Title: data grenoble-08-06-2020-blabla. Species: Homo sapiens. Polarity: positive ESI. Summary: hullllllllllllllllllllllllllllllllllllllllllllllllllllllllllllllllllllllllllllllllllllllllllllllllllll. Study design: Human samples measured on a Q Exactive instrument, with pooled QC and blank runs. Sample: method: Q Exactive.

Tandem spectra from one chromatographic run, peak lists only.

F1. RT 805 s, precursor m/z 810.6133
Mass:
810.6126; 184.0764; 125.0020; 104.1091; 98.9862; 86.0984; 71.0748; 60.0826
Relative intensity:
744; 999; 268; 26; 42; 432; 51; 92

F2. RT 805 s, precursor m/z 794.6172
Mass:
794.6168; 184.0764; 125.0020; 104.1091; 98.9863; 86.0984; 71.0748; 60.0826
Relative intensity:
584; 999; 238; 29; 28; 380; 33; 84

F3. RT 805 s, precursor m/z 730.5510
Mass:
185.0800; 184.0764; 125.0020; 104.1091; 98.9862; 87.1017; 86.0984; 71.0748; 60.0826
Relative intensity:
78; 999; 232; 26; 30; 25; 354; 29; 80

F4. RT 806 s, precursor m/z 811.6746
Mass:
185.0798; 184.0763; 125.0020; 104.1091; 98.9862; 87.1017; 86.0984; 71.0748; 60.0826
Relative intensity:
107; 999; 270; 26; 40; 40; 414; 44; 93

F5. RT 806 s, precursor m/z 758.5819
Mass:
758.5809; 184.0764; 125.0020; 104.1091; 98.9862; 86.0984; 71.0748; 60.0826
Relative intensity:
724; 999; 254; 24; 27; 401; 45; 85

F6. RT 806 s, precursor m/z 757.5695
Mass:
757.5726; 185.0800; 184.0764; 125.0020; 104.1091; 98.9861; 87.1018; 86.0984; 71.0749; 60.0825
Relative intensity:
372; 75; 999; 267; 30; 36; 28; 367; 37; 95

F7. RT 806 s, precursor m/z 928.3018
Mass:
928.3011; 646.0408; 372.8271; 184.0764; 145.0672; 125.0021; 100.1142; 86.0984; 73.0905; 72.0826; 58.0669
Relative intensity:
999; 105; 15; 74; 29; 19; 302; 318; 35; 182; 685

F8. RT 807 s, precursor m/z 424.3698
Mass:
424.3691; 407.3427; 239.1526; 184.0758; 177.1145; 133.0880; 130.0885; 89.0617; 86.0984; 85.1031; 71.0874; 57.0716
Relative intensity:
257; 999; 50; 42; 24; 131; 21; 436; 64; 70; 151; 207

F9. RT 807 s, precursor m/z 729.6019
Mass:
729.6018; 184.0764; 125.0020; 104.1091; 98.9861; 86.0984; 71.0748; 60.0826
Relative intensity:
523; 999; 231; 27; 26; 365; 31; 75

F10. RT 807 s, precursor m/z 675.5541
Mass:
675.5537; 184.0763; 125.0020; 104.1090; 98.9862; 86.0984; 71.0748; 60.0826
Relative intensity:
513; 999; 218; 31; 28; 353; 30; 82

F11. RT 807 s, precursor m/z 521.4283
Mass:
521.4288; 347.2994; 265.2758; 207.1780; 189.1666; 147.1193; 139.1139; 137.0981; 135.1190; 133.1033; 123.1187; 121.1034; 119.0875; 109.1033; 107.0878; 105.0721; 97.1033; 95.0876; 93.0719; 91.0562; 83.0875; 81.0718; 79.0561; 71.0873; 69.0718; 67.0560; 57.0716; 55.0560
Relative intensity:
999; 30; 21; 24; 44; 29; 21; 25; 24; 57; 35; 48; 47; 69; 48; 38; 38; 107; 73; 40; 60; 114; 36; 20; 301; 92; 33; 110

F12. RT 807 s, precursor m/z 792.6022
Mass:
792.5985; 651.5443; 184.0764; 125.0020; 104.1090; 98.9862; 95.0876; 91.0563; 86.0984; 81.0718; 71.0874; 71.0748; 67.0561; 60.0826; 57.0717
Relative intensity:
599; 66; 999; 254; 29; 34; 22; 29; 395; 23; 23; 47; 34; 83; 35

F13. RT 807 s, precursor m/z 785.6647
Mass:
186.0811; 185.0799; 184.0763; 125.0020; 104.1091; 98.9861; 87.1017; 86.0984; 71.0748; 60.0826
Relative intensity:
22; 131; 999; 299; 26; 38; 63; 450; 47; 101

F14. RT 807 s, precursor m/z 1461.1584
Mass:
1461.1577; 185.0798; 184.0764; 125.0020; 104.1090; 98.9862; 86.0984; 71.0748; 60.0826
Relative intensity:
251; 32; 999; 268; 37; 58; 409; 64; 91

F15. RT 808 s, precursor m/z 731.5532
Mass:
185.0798; 184.0763; 125.0020; 104.1090; 98.9861; 86.0984; 71.0748; 60.0825
Relative intensity:
41; 999; 250; 33; 30; 357; 36; 85

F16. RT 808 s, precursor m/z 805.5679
Mass:
805.5659; 622.5017; 185.0800; 184.0763; 146.9841; 125.0020; 104.1090; 98.9863; 95.0876; 93.0718; 91.0562; 87.1016; 86.0984; 81.0718; 71.0875; 71.0748; 67.0560; 60.0826; 57.0716; 56.0511
Relative intensity:
999; 17; 71; 706; 129; 204; 30; 29; 24; 14; 23; 42; 398; 22; 22; 61; 25; 68; 27; 17

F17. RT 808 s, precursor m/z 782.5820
Mass:
782.5807; 184.0763; 125.0020; 104.1090; 98.9861; 86.0984; 71.0748; 60.0825
Relative intensity:
597; 999; 256; 28; 29; 416; 44; 96

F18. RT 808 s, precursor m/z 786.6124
Mass:
786.6102; 185.0799; 184.0763; 125.0020; 104.1090; 98.9863; 86.0984; 71.0748; 60.0826
Relative intensity:
557; 40; 999; 250; 25; 29; 374; 42; 87

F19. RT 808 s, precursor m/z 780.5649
Mass:
780.5647; 184.0763; 146.9841; 125.0020; 104.1091; 98.9861; 95.0875; 86.0984; 81.0717; 71.0748; 67.0561; 60.0825; 57.0716
Relative intensity:
892; 999; 98; 254; 26; 33; 27; 439; 22; 49; 25; 102; 21

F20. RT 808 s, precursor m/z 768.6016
Mass:
768.5974; 627.5438; 184.0763; 125.0020; 104.1090; 98.9863; 86.0984; 71.0748; 60.0825
Relative intensity:
567; 22; 999; 221; 32; 31; 373; 41; 78

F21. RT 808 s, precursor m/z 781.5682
Mass:
781.5672; 185.0799; 184.0763; 146.9841; 125.0020; 104.1091; 98.9862; 95.0876; 87.1017; 86.0984; 81.0717; 71.0748; 67.0562; 60.0825
Relative intensity:
881; 118; 999; 99; 286; 31; 39; 21; 55; 475; 26; 61; 22; 99

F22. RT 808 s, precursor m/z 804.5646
Mass:
804.5639; 621.4941; 313.2773; 184.0763; 146.9841; 125.0020; 119.0882; 105.0718; 104.1091; 98.9862; 95.0876; 93.0718; 91.0562; 86.0984; 81.0719; 79.0561; 71.0875; 71.0748; 67.0560; 60.0825; 57.0716; 56.0512
Relative intensity:
999; 27; 16; 738; 176; 208; 16; 17; 27; 23; 30; 21; 32; 462; 26; 20; 24; 66; 32; 74; 41; 18

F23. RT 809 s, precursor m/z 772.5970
Mass:
772.5964; 184.0762; 125.0019; 104.1090; 98.9861; 86.0984; 71.0748; 60.0825
Relative intensity:
517; 999; 244; 31; 30; 376; 41; 90

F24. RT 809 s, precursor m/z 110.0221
Mass:
110.0220; 96.0113; 87.0060; 78.0005; 72.9390
Relative intensity:
55; 154; 999; 92; 24

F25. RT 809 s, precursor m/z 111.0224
Mass:
111.0224; 106.0170; 100.0130; 99.0151; 97.0115; 88.0062; 87.0061; 78.0004
Relative intensity:
63; 68; 143; 149; 758; 999; 357; 52

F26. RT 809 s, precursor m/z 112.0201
Mass:
112.0202; 107.0146; 106.0084; 101.0136; 100.0134; 98.0093; 97.0116; 96.9475; 89.0039; 88.0063; 79.9987; 50.9068
Relative intensity:
128; 49; 46; 81; 223; 999; 110; 79; 928; 156; 72; 47

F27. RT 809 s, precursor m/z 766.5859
Mass:
766.5849; 625.5282; 184.0762; 125.0019; 104.1090; 98.9861; 86.0984; 71.0748; 60.0825
Relative intensity:
631; 29; 999; 260; 23; 37; 414; 44; 88

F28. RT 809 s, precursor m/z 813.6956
Mass:
186.0807; 185.0798; 184.0763; 125.0020; 104.1090; 98.9861; 87.1016; 86.0984; 71.0748; 60.0825
Relative intensity:
27; 86; 999; 245; 33; 32; 34; 390; 41; 92

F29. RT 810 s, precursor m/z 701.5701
Mass:
701.5694; 184.0762; 125.0020; 104.1090; 98.9861; 86.0984; 71.0748; 60.0825
Relative intensity:
575; 999; 257; 34; 27; 386; 32; 88

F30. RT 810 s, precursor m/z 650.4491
Mass:
650.4489; 184.0763; 125.0020; 104.1091; 86.0984; 71.0748; 60.0825
Relative intensity:
693; 999; 208; 26; 350; 27; 71

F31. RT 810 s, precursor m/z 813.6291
Mass:
186.0808; 185.0798; 184.0763; 125.0020; 104.1091; 98.9862; 87.1017; 86.0984; 71.0748; 60.0825
Relative intensity:
32; 86; 999; 244; 33; 37; 37; 393; 44; 91

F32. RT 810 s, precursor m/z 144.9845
Mass:
144.9845; 121.9683; 103.9577; 99.0460; 71.0508; 62.9308
Relative intensity:
236; 999; 60; 63; 21; 302

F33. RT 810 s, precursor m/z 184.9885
Mass:
184.9883; 179.9831; 161.9721; 156.9933; 155.9854; 150.9798; 148.9642; 143.9836; 143.9615; 140.9982; 139.9902; 133.9769; 132.9690; 125.9747; 120.9673; 117.9819; 116.9740; 115.9662; 114.9584; 102.9582; 98.9632; 92.9502; 87.1018; 84.9477; 75.9472; 74.9394; 58.9444; 57.9366
Relative intensity:
101; 42; 323; 89; 110; 45; 89; 34; 45; 92; 269; 170; 583; 28; 65; 343; 999; 446; 631; 52; 90; 48; 36; 33; 51; 125; 102; 62

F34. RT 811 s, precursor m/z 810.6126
Mass:
810.6120; 184.0763; 125.0020; 104.1090; 98.9860; 86.0984; 71.0748; 60.0825
Relative intensity:
613; 999; 266; 28; 35; 406; 45; 96

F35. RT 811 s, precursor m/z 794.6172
Mass:
794.6165; 184.0763; 125.0020; 104.1092; 98.9862; 86.0984; 71.0748; 60.0825
Relative intensity:
654; 999; 240; 32; 31; 400; 42; 82

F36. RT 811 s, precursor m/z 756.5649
Mass:
756.5647; 184.0763; 125.0020; 104.1092; 98.9861; 86.0984; 71.0748; 60.0826
Relative intensity:
595; 999; 219; 29; 29; 365; 38; 76

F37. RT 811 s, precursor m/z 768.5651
Mass:
627.5452; 184.0762; 125.0019; 104.1090; 98.9861; 86.0984; 71.0748; 60.0825
Relative intensity:
21; 999; 248; 30; 37; 397; 41; 88

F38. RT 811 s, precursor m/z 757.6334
Mass:
185.0797; 184.0763; 125.0020; 104.1092; 98.9861; 87.1018; 86.0984; 71.0748; 60.0826
Relative intensity:
72; 999; 243; 32; 32; 29; 385; 35; 85

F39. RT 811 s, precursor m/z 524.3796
Mass:
524.3791; 506.3682; 184.0763; 125.0020; 104.1091; 86.0984; 71.0748; 60.0826; 57.0716
Relative intensity:
999; 30; 793; 190; 605; 375; 38; 130; 23

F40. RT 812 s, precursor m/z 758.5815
Mass:
758.5806; 184.0763; 125.0020; 104.1088; 98.9862; 86.0984; 71.0748; 60.0826
Relative intensity:
713; 999; 236; 24; 31; 384; 37; 80

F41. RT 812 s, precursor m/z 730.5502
Mass:
185.0798; 184.0763; 125.0020; 104.1091; 98.9862; 87.1016; 86.0984; 71.0748; 60.0825
Relative intensity:
82; 999; 259; 26; 33; 25; 356; 35; 76

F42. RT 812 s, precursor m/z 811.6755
Mass:
185.0798; 184.0763; 125.0020; 104.1091; 98.9862; 87.1017; 86.0984; 71.0748; 60.0825
Relative intensity:
109; 999; 272; 26; 38; 38; 413; 42; 91

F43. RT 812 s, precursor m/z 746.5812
Mass:
746.5825; 185.0800; 184.0763; 125.0020; 104.1090; 98.9862; 86.0984; 71.0748; 60.0825
Relative intensity:
562; 36; 999; 222; 27; 28; 372; 39; 76

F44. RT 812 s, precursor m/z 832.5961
Mass:
832.5945; 185.0797; 184.0763; 146.9841; 125.0020; 104.1090; 98.9862; 86.0984; 71.0748; 60.0825
Relative intensity:
816; 33; 999; 112; 248; 28; 33; 489; 64; 88

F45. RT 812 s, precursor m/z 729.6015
Mass:
729.6015; 184.0763; 125.0020; 104.1091; 98.9862; 86.0984; 71.0748; 60.0826
Relative intensity:
558; 999; 241; 31; 26; 370; 34; 74

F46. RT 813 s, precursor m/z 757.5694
Mass:
757.5724; 185.0798; 184.0763; 125.0020; 104.1091; 98.9862; 87.1016; 86.0984; 71.0748; 60.0825
Relative intensity:
369; 77; 999; 247; 32; 32; 29; 412; 44; 99

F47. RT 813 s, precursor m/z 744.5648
Mass:
603.5431; 184.0763; 125.0019; 104.1091; 98.9862; 95.0874; 86.0984; 81.0718; 71.0748; 67.0561; 60.0825
Relative intensity:
38; 999; 220; 30; 26; 23; 368; 28; 42; 23; 80

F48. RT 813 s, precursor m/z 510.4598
Mass:
510.4602; 184.0762; 144.1043; 104.1091; 86.0984; 85.0304; 69.0717; 60.0826; 57.0716; 57.0352
Relative intensity:
868; 26; 32; 87; 31; 999; 23; 136; 27; 23

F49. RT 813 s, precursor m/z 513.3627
Mass:
513.3622; 468.3032; 178.0019; 165.1662; 159.9912; 151.1506; 137.1345; 131.9957; 125.1344; 123.1191; 111.1186; 109.1033; 102.0568; 99.1191; 97.1032; 95.0876; 86.0984; 85.1030; 83.0875; 81.0719; 79.0562; 72.0825; 71.0873; 69.0718; 67.0562; 57.0716; 56.0512; 55.0560
Relative intensity:
999; 145; 262; 15; 23; 16; 49; 58; 8; 142; 27; 122; 19; 7; 77; 81; 8; 16; 95; 67; 7; 8; 20; 114; 25; 321; 14; 60

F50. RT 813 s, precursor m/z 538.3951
Mass:
538.3948; 520.5134; 520.3862; 355.3268; 264.2722; 184.0762; 125.0020; 104.1090; 98.9862; 86.0984; 71.0748; 60.0825; 57.0716
Relative intensity:
999; 28; 22; 19; 45; 784; 194; 704; 21; 399; 40; 147; 26

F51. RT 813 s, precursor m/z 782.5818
Mass:
782.5811; 184.0763; 125.0020; 104.1091; 98.9862; 86.0984; 71.0748; 60.0825
Relative intensity:
518; 999; 280; 30; 40; 439; 44; 92
